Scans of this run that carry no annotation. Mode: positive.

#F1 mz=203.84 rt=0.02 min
**S, >30%** 73.78	85.78	112.79	131.86	142.87	156.90	184.95	186.02	186.94
**M, 10-30%** 69.80	99.87	125.94	128.90	155.86	157.84	179.78	183.07	191.37	196.74
**W, <10%** 74.79	83.82	86.94	98.62	116.04	117.81	129.82	132.92	134.59	135.68	143.92	160.73	162.96	166.04	174.67	175.25	188.96

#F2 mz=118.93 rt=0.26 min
**S, >30%** 71.80
**M, 10-30%** 57.74	58.75
**W, <10%** 72.82

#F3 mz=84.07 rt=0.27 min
**S, >30%** 71.65	72.50	80.71	81.37	83.75
**M, 10-30%** 54.85	55.82	56.95	62.85
**W, <10%** 74.87

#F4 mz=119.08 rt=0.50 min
**S, >30%** 57.78	58.74	71.81
**W, <10%** 72.82	99.90

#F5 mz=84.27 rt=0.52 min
**S, >30%** 56.85	71.82	72.41	74.90	80.77
**M, 10-30%** 55.81	62.81
**W, <10%** 67.00	75.41	78.82	81.36

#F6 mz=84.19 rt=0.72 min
**S, >30%** 56.87	71.85	80.84
**M, 10-30%** 62.79	72.42	84.27
**W, <10%** 54.91	55.77	75.45

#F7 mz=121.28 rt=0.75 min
**S, >30%** 73.79	92.82	101.81	102.81
**M, 10-30%** 57.92	58.79	74.79	88.86	93.88	104.92	108.70	109.50
**W, <10%** 59.89	60.69	64.84	71.86	72.86	78.87	79.94	91.88	95.06	99.84	103.82	106.21	106.97	112.38

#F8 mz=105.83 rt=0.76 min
**S, >30%** 59.75	86.75	87.87
**M, 10-30%** 93.61	94.36
**W, <10%** 58.92	60.88	69.77	78.91	81.94	84.98	90.86	91.37	96.00

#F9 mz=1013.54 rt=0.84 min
**S, >30%** 841.27	938.95	947.89	987.24	994.37	995.41	995.95	996.50	997.08
**M, 10-30%** 689.48	844.50	889.49	904.18	926.50	929.90	939.49	946.54	948.51	949.56	953.36	955.28	955.83	956.86	966.45	970.52	977.41	991.88
**W, <10%** 671.05	851.31	872.51	890.40	944.96	980.79	983.96	988.13	989.95

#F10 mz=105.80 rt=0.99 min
**S, >30%** 59.79
**M, 10-30%** 86.87	87.97	93.69	94.24
**W, <10%** 77.10	83.40	84.59	97.09	103.37	105.45

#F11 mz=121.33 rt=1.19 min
**S, >30%** 92.81	102.77
**M, 10-30%** 58.79	78.82	93.86	103.85	104.97
**W, <10%** 57.90	59.93	73.85	74.88	88.96	91.01	94.91	101.87	107.01	109.18	109.91	112.36	118.94	121.37

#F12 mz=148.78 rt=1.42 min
**S, >30%** 129.89
**M, 10-30%** 101.89	130.89

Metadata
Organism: Streptomyces coelicolor
MS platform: LTQ FT
Study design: Streptomyces coelicolor colonies on agar were analysed by nanoDESI-MS to test the effect of an actinobacterial signaling metabolite (HYM) compared with untreated controls. Colonies were sampled over several days in polar and non-polar modes.
Preparation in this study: nanoDESI-MS directly from colonies on agar; polar and non-polar extraction solvents; LTQ FT instrument.
Sample: strain: M145; treatment: untreated control; time: day 1; material: colony on agar
Data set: Streptomyces coelicolor vs. bacterial signaling molecules
